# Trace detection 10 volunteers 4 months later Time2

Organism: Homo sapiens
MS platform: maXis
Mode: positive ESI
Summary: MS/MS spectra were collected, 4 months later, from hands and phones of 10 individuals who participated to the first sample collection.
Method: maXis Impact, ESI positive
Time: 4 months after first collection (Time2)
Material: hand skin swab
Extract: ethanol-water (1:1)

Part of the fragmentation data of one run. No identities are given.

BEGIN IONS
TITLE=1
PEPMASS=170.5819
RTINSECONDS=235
105.9882 30
113.9639 21
113.9876 67
115.9677 37
115.9966 37
116.9664 37
118.9637 22
126.9690 29
127.1092 34
127.9987 38
128.0167 26
128.9936 32
129.0953 27
131.9580 28
132.0029 46
141.0626 30
150.0107 37
150.8776 26
154.0119 30
155.0160 30
155.1105 27
156.0116 27
156.1334 31
156.9975 36
158.0541 35
159.0515 36
159.0719 100
168.0784 70
END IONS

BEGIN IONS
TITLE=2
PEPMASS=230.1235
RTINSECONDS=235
105.0723 10
127.1140 100
141.9552 50
143.0813 15
143.9994 44
165.0711 46
171.0801 31
186.0550 40
189.1298 47
191.0560 33
192.0284 43
196.1013 87
199.0552 36
199.1001 38
214.1101 28
219.0661 32
220.0806 44
221.1389 40
230.1206 74
END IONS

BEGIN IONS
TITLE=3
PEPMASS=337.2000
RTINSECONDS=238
76.0418 10
125.1038 9
139.9986 10
141.0603 8
144.0352 7
151.1137 8
166.9970 9
167.0751 14
187.0254 7
200.0927 22
211.2458 7
225.1274 9
230.0863 9
231.8974 8
232.0308 10
240.1340 9
254.1049 7
255.0971 11
272.1355 9
277.1421 9
299.0963 11
313.0611 9
321.0949 9
321.1448 8
335.1248 8
335.1791 41
335.2159 11
337.1971 100
END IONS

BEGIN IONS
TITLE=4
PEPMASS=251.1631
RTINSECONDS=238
93.0731 25
122.1079 13
127.1108 13
169.1230 9
176.0195 11
182.0671 12
198.1381 10
199.0524 12
199.0805 11
209.1020 17
212.0797 12
215.1163 10
217.1351 14
230.1188 6
232.1218 13
235.1364 7
251.1608 100
END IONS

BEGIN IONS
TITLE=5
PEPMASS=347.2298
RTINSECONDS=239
76.0366 8
121.0086 7
143.0861 7
151.0721 7
153.0871 7
168.1382 9
175.0676 8
183.1266 10
187.0091 7
190.0011 8
202.1512 11
213.1446 7
230.0131 9
249.0730 9
250.1295 7
283.1345 8
290.1633 7
303.1922 8
308.0747 9
311.1799 8
311.2291 9
319.0724 9
323.0866 13
326.0634 8
326.6535 11
328.2164 10
342.8820 9
347.2298 100
END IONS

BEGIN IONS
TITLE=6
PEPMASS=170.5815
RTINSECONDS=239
96.9646 28
97.9706 27
97.9942 28
109.1047 39
111.1158 27
112.9527 30
113.9894 24
126.9807 16
127.1146 61
128.9732 31
129.0116 22
130.0105 76
130.9858 29
131.0154 23
131.9981 33
145.0065 25
148.0686 42
150.0074 37
150.0718 70
155.0101 31
159.0730 100
163.9046 18
167.0844 41
168.0364 24
168.0789 43
END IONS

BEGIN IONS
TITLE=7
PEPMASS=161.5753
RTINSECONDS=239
97.9922 31
98.9620 26
109.1026 48
113.9857 65
114.9903 37
121.0699 29
127.1122 72
131.0519 47
131.9956 67
133.0553 48
135.0786 41
139.9821 25
140.0715 45
143.1051 47
143.9581 38
144.0690 42
145.0281 26
147.0821 32
150.0668 96
151.0207 45
152.1528 30
152.9000 30
155.0131 80
157.0442 38
157.1397 36
159.0727 100
END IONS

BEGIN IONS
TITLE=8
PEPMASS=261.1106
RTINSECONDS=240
76.0400 100
93.0654 41
107.0069 39
111.1158 37
127.1099 70
137.0961 41
144.1164 59
155.0014 43
183.0997 35
185.0790 41
187.0771 48
191.0367 30
191.1138 55
196.0977 69
202.1467 34
205.0435 34
214.1033 45
220.1042 33
225.1732 34
230.1226 92
231.1179 45
232.1254 84
240.0930 45
241.0786 36
248.1034 58
250.1232 42
252.7900 58
254.1271 32
END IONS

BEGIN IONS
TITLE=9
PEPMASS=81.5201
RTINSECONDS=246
79.0164 100
END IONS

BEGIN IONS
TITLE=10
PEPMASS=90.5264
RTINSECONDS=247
75.0610 11
79.0172 84
86.8930 4
88.0059 26
88.0231 100
END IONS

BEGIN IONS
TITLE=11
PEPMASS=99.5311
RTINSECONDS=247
79.0190 27
86.8689 8
88.0223 100
96.9058 37
97.9962 27
END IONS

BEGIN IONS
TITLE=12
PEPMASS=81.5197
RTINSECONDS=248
79.0177 100
79.0792 26
END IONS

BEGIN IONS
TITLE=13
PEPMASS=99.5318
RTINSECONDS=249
78.9978 49
79.0208 69
88.0060 48
88.0238 100
97.0082 55
97.0293 60
END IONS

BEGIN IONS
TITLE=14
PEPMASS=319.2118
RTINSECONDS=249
86.9914 32
101.0638 32
111.0487 28
121.1006 31
127.0413 29
129.0581 65
135.1202 26
147.0676 29
163.0598 35
171.1035 26
188.0284 26
201.0778 34
215.1255 100
216.1275 32
232.1045 34
237.1825 28
243.1101 31
261.1078 52
264.7112 35
267.0933 27
267.1811 30
289.1439 41
291.1168 31
301.2033 95
301.2307 26
302.2124 34
313.2126 26
317.6911 37
END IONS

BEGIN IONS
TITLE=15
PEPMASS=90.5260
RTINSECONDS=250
74.9747 39
79.0171 88
88.0078 49
88.0224 100
END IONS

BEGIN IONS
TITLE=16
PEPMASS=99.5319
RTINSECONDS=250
80.9412 67
84.5144 15
90.5218 89
99.5287 100
END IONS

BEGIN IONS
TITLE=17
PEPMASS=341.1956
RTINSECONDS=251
91.0584 51
95.0826 36
118.9810 37
125.0971 34
133.0886 34
163.0757 78
177.1223 35
183.1077 33
191.0849 39
217.0735 30
222.0483 39
240.1000 39
241.1311 28
248.0783 31
274.1154 31
283.0910 65
289.1538 30
293.0350 28
293.2121 47
294.0681 43
299.1349 36
311.0500 33
322.1084 33
323.0986 49
323.1343 34
324.2157 51
325.1875 30
341.1939 100
END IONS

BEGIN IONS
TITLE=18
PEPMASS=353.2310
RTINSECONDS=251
107.0830 6
121.0391 6
142.0807 7
166.0928 8
167.1100 5
184.0704 7
197.1195 5
202.1387 9
203.1388 6
204.1442 7
215.0111 8
217.0558 5
235.0568 6
235.1362 7
261.1289 6
270.1166 7
275.1080 6
277.1817 5
291.2048 6
292.1463 7
308.0281 8
308.1084 9
331.1614 8
332.2198 6
332.7169 6
335.1718 6
351.1882 12
353.2310 100
END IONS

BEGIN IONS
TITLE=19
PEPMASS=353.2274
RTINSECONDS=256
149.1407 70
169.0037 67
182.0883 100
201.1495 57
208.1675 57
209.0672 53
213.9966 58
220.1039 57
228.1092 70
239.0986 61
240.1121 64
241.1432 58
244.1410 58
248.1220 83
251.0996 96
268.0826 75
269.0741 84
275.1211 62
286.1831 70
296.0780 51
306.2073 58
311.0497 72
312.0579 91
313.1417 55
315.0463 82
332.2232 84
351.2608 82
351.3503 58
END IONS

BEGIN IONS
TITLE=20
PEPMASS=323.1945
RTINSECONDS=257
97.0290 20
123.0441 20
137.0748 17
156.9772 17
157.0944 25
160.1071 15
186.0464 13
195.1431 14
203.0676 14
212.1922 21
220.0565 15
224.1204 33
225.0921 16
229.0387 18
244.0599 22
264.2024 17
265.1339 38
266.0982 17
266.1567 18
277.0909 17
281.1349 16
281.1616 16
288.0815 16
289.1803 16
294.2007 15
314.1317 20
318.3860 14
323.1906 100
END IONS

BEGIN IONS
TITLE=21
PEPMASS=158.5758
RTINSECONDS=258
103.0176 44
117.9324 58
118.9482 50
118.9765 54
124.9455 40
131.0030 100
131.9919 42
141.0481 60
148.0852 44
148.1022 51
END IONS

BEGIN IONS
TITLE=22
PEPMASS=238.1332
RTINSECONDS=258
85.1044 30
111.1218 31
117.0932 36
127.1060 27
149.1236 26
163.0772 18
175.0830 41
175.1436 37
197.0942 34
197.1471 20
199.0800 32
201.0778 33
209.0670 19
214.0197 27
222.0182 24
224.1138 9
235.0839 24
238.1314 100
END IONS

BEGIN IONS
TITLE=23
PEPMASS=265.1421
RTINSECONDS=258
147.1157 10
149.0508 8
163.1103 11
177.1141 5
184.1404 10
189.1131 7
197.0439 4
198.0789 10
199.0184 9
220.1009 10
221.0734 6
223.0944 10
224.1318 10
225.0833 11
225.1520 6
231.1370 7
234.0599 8
246.1196 7
246.1571 8
247.0947 9
247.1604 7
249.1073 6
259.0136 8
265.1440 100
END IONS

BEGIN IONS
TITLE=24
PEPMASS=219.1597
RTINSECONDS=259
86.0951 58
127.1121 38
127.1286 45
134.0556 13
143.0502 48
143.9896 47
155.0037 56
158.0864 34
162.0547 52
185.0625 49
194.9931 37
197.1026 43
201.0873 46
201.1491 100
201.2144 5
202.0791 40
202.1525 45
211.0632 54
217.0878 58
END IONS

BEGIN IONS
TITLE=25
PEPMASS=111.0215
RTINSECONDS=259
78.9977 12
79.0182 35
87.0042 37
88.0021 43
88.0248 38
88.9981 29
91.0279 35
94.9428 21
97.0134 35
97.0287 100
97.9527 24
98.0079 28
100.0056 33
100.0299 29
100.8536 8
102.0345 97
END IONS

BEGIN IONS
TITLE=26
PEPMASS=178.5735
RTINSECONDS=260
97.9685 10
110.9752 12
112.0218 13
112.0470 14
115.0286 9
118.9658 10
126.9649 9
127.1129 9
130.0512 12
131.0859 11
139.0370 13
140.0573 11
147.0676 12
149.0531 14
150.0202 11
150.1707 9
158.0265 9
158.0607 49
163.1155 9
165.0684 12
167.0650 100
167.1872 13
168.0637 10
170.0740 13
172.9903 10
174.9806 9
176.0708 82
END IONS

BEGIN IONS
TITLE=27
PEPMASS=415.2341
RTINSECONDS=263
90.0547 24
97.1018 22
121.1137 26
125.0960 50
157.0524 25
207.0666 25
217.1058 27
220.1397 21
231.0889 24
241.1343 23
245.0502 27
249.1548 23
253.1034 24
264.1383 22
279.1436 23
279.2467 22
281.1389 41
299.1203 24
300.0780 22
310.0891 23
312.2834 24
353.1026 24
367.1516 22
373.2016 23
383.1246 26
398.2199 21
413.2593 31
415.2285 100
END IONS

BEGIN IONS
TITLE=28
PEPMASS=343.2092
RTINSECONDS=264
81.0720 63
98.9759 48
135.1179 57
163.0751 100
181.0481 52
185.1062 50
190.1137 47
192.0394 50
209.0560 56
227.0527 62
245.1001 67
251.1915 53
255.0907 50
271.1955 50
272.0765 50
277.1753 53
279.0938 60
283.0945 50
286.1600 50
297.1719 53
299.1066 50
303.1196 50
303.1577 65
315.1140 55
315.1776 63
325.2093 54
328.1373 50
341.1959 54
END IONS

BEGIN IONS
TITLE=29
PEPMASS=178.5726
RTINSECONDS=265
122.0596 42
137.0239 15
149.0511 40
160.9951 29
167.0675 100
173.0485 26
176.0743 98
END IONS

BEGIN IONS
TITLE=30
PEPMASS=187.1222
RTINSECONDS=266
118.9442 18
125.9669 16
127.0907 21
130.9677 14
136.9518 5
145.9596 13
147.9331 11
149.1191 17
155.1056 16
163.1107 12
174.0685 15
174.9861 14
177.1674 16
181.9758 15
187.1205 100
END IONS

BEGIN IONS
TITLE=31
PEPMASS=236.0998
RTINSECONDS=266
95.0497 25
97.0940 24
145.1025 29
158.0717 25
160.0572 31
161.1316 17
163.0776 24
165.0200 28
173.0302 28
177.1335 33
183.1348 16
184.0760 35
187.1290 27
189.0423 19
189.1134 21
201.1244 22
205.8342 15
209.0484 24
215.0959 24
219.1749 20
223.0699 16
226.0642 39
227.0573 14
229.1116 13
230.9589 19
231.0557 19
236.0992 100
END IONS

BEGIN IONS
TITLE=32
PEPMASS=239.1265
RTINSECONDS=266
107.0893 42
121.1006 53
125.0982 59
162.0981 58
163.0805 48
175.0519 14
178.1197 51
179.0186 54
179.1704 14
180.1441 38
181.1552 24
184.0976 42
198.0457 47
199.1985 43
209.1152 100
216.1217 67
221.0975 60
221.1597 65
222.1464 18
227.2687 59
END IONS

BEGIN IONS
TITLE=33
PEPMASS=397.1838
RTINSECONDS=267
108.0967 7
159.0766 5
166.0878 5
175.0756 5
196.1095 6
211.1330 7
223.0490 5
232.1248 8
238.1275 6
259.1871 5
264.1449 5
277.1653 6
279.1902 7
285.1778 7
295.2230 5
302.1743 6
320.2361 6
323.1238 5
325.1671 18
330.1556 6
354.8700 5
363.0485 5
363.1850 7
375.0686 6
379.1809 6
382.1514 5
395.1714 6
397.1824 100
END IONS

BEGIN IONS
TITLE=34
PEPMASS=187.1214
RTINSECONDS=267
99.0610 50
100.9658 23
118.9703 39
124.0022 13
125.9892 19
140.9586 24
141.0437 39
141.0886 49
145.9644 32
153.0354 13
163.9632 47
164.9101 27
167.0716 23
171.1061 50
173.1244 26
181.0132 38
182.8467 14
187.1230 100
END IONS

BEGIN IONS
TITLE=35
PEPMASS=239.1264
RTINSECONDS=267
97.0999 23
119.8576 12
129.0863 25
133.0668 17
136.1099 17
146.9905 24
149.0972 18
165.0992 23
168.0609 32
170.0612 20
177.0630 28
178.1223 17
192.0670 13
194.1384 10
196.8292 5
199.0580 27
199.1310 27
200.1152 22
209.1192 22
223.1293 28
228.0434 21
229.1055 26
230.2305 8
234.9350 10
239.1288 100
END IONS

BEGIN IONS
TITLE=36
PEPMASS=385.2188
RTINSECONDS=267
91.0547 23
115.8691 23
130.9972 28
152.1455 32
180.0666 21
195.0907 22
202.1191 28
208.0013 21
213.1098 32
227.1301 28
238.1336 24
245.0690 21
249.0826 21
263.1011 23
269.0516 30
273.1872 22
280.2653 29
313.2038 47
320.1221 25
326.9486 28
331.0820 21
339.1334 24
343.0995 23
355.1513 25
366.2408 22
367.2203 22
383.2116 22
385.2222 100
END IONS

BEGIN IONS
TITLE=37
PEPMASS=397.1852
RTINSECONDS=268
152.1600 4
155.1104 4
156.1059 4
173.1452 4
190.0120 4
193.1219 4
211.1386 5
232.1094 5
237.1148 4
238.0781 4
242.0993 4
245.0812 4
268.9534 5
287.1638 4
292.1803 4
314.1675 4
317.0809 5
325.1615 15
326.1644 4
352.9938 5
356.1568 5
360.2625 4
365.1823 6
377.1447 4
395.2070 9
395.2209 7
395.2383 5
397.1826 100
END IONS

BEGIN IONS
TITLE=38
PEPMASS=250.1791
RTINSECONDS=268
116.9749 12
130.0240 23
135.0761 25
145.0975 9
154.0118 5
155.1079 16
156.9849 17
175.1228 9
176.0907 18
184.0730 20
205.0836 13
209.0558 16
222.9447 12
230.0914 22
232.0821 13
232.1519 8
238.1057 20
250.1779 100
END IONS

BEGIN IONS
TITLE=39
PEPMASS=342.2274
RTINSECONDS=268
95.0476 33
95.0877 43
121.1026 34
123.0818 68
124.1195 32
131.1042 33
135.1178 39
163.0749 39
189.1253 38
194.1660 41
197.1139 33
200.1319 31
228.1266 100
231.1734 33
239.2279 33
243.1036 35
250.1955 37
253.0652 33
263.0847 35
267.1911 44
282.9937 49
296.2249 34
305.1218 38
307.1380 32
315.1055 34
340.1703 38
340.6854 35
342.2246 65
END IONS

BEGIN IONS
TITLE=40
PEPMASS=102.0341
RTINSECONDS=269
79.0172 91
80.0163 7
80.9358 2
81.8876 3
82.0196 13
84.9599 6
88.0229 100
90.9673 2
91.0295 26
97.0288 40
99.0055 8
100.0293 17
END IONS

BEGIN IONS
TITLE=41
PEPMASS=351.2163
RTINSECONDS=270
123.0355 20
144.1163 20
175.1123 19
183.0969 16
186.9627 18
189.0864 17
189.1625 18
210.0872 17
213.0225 19
226.1447 16
244.0137 18
251.1265 14
251.1629 14
259.1972 17
265.1191 16
279.1400 22
285.1775 16
301.2131 15
321.1981 19
326.0924 16
327.0815 15
333.2653 19
334.2434 22
338.1150 18
341.0600 17
349.1845 30
349.6776 21
351.2153 100
END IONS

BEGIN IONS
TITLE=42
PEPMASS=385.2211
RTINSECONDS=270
115.0777 19
141.0790 15
154.1230 16
184.1298 27
197.1109 14
203.0991 17
209.1565 14
212.0737 15
225.1641 19
226.1148 14
226.1447 15
231.0585 14
242.0405 14
244.1381 14
267.0735 17
269.1624 14
280.1085 17
283.2459 14
292.1974 16
295.1030 14
307.0857 13
313.1935 43
359.1339 15
366.3166 14
367.2619 14
372.1409 18
383.1476 14
385.2163 100
END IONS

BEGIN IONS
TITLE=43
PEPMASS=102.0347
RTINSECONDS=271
78.9747 10
79.0179 90
79.0685 2
79.0968 5
82.0209 10
83.0098 7
88.0238 100
88.9531 8
89.0170 9
90.0187 3
90.9388 14
91.0266 27
91.0717 5
97.0313 12
100.0307 24
END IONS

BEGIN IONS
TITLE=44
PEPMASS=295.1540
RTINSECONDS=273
91.0527 18
107.0508 100
109.0652 20
123.0399 25
138.0999 20
161.0986 17
211.0722 21
214.0900 17
219.1014 22
221.0914 21
227.1815 17
229.9859 17
230.0855 15
232.9259 24
237.1486 18
247.0669 19
248.0156 27
248.1254 29
250.1924 27
251.1598 20
252.0600 17
252.0812 17
255.2705 18
261.1902 19
273.1048 25
279.2266 15
284.6938 38
293.1711 17
END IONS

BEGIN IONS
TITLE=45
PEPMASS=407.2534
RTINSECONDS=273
85.0311 14
107.0831 16
121.0392 15
133.0989 18
136.1028 15
139.0512 48
150.0611 16
163.1156 14
172.1673 18
177.1090 14
191.9869 14
205.0837 18
231.1161 16
283.1512 14
318.2836 15
321.1483 16
329.1328 14
333.2037 16
348.1015 16
359.2585 14
362.0630 14
363.3138 17
365.1863 17
391.1912 16
404.6811 19
405.2179 36
405.2618 15
407.2519 100
END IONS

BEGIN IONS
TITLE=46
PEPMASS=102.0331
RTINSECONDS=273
79.0162 86
80.0199 20
82.0191 20
82.8757 8
84.9624 25
88.0228 100
88.0433 20
91.9017 5
100.0101 13
100.0399 20
END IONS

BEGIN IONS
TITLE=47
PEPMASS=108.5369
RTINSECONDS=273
95.6170 35
98.0139 38
98.5142 100
100.0101 54
END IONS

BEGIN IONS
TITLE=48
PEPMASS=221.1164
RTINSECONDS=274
85.1065 15
93.0693 11
98.9800 26
117.0009 20
158.9957 54
160.0068 11
161.0003 18
163.9811 19
170.9961 10
177.0034 16
177.0244 17
179.0133 13
179.0852 17
180.0640 17
180.0907 16
189.0969 79
189.1846 18
189.9958 19
196.0901 19
197.1198 11
198.1014 100
198.1662 11
199.1031 19
199.9971 14
201.0120 13
207.1043 44
208.1133 18
219.1075 21
END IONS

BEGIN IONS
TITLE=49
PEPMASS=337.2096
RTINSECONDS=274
99.0848 37
137.0147 43
145.0474 34
170.9995 37
189.0916 25
189.1354 33
199.0581 27
200.0984 40
207.1154 30
213.1651 39
224.1296 32
228.1758 38
234.9839 44
239.2468 32
263.0948 25
272.1160 32
277.1443 45
285.1779 25
292.2182 32
297.1206 40
308.1527 38
316.1890 34
321.1736 32
327.1575 36
330.2751 40
335.1869 38
335.2743 31
337.2067 100
END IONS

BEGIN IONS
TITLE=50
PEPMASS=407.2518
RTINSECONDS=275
91.0528 61
98.9759 69
109.0653 63
115.0715 74
116.9837 59
135.0047 65
143.0029 59
171.1192 60
177.1118 57
189.1217 68
206.0913 60
207.0209 61
223.1650 68
228.1607 63
271.2073 61
279.1471 76
281.1490 72
288.0756 63
288.1566 88
291.2392 65
310.1454 77
324.1658 64
356.1573 69
365.0764 59
375.1844 62
405.0219 60
405.2292 100
405.7271 77
END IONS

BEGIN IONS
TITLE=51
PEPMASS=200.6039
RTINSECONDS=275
98.9733 85
101.0058 70
112.8681 25
123.0466 53
127.1131 41
131.9763 46
132.1158 35
135.0393 50
142.0524 38
145.0425 37
158.9988 100
160.9598 38
170.9942 34
178.0161 26
179.0692 58
181.0936 46
183.0971 45
189.0886 49
190.1082 51
198.0992 49
END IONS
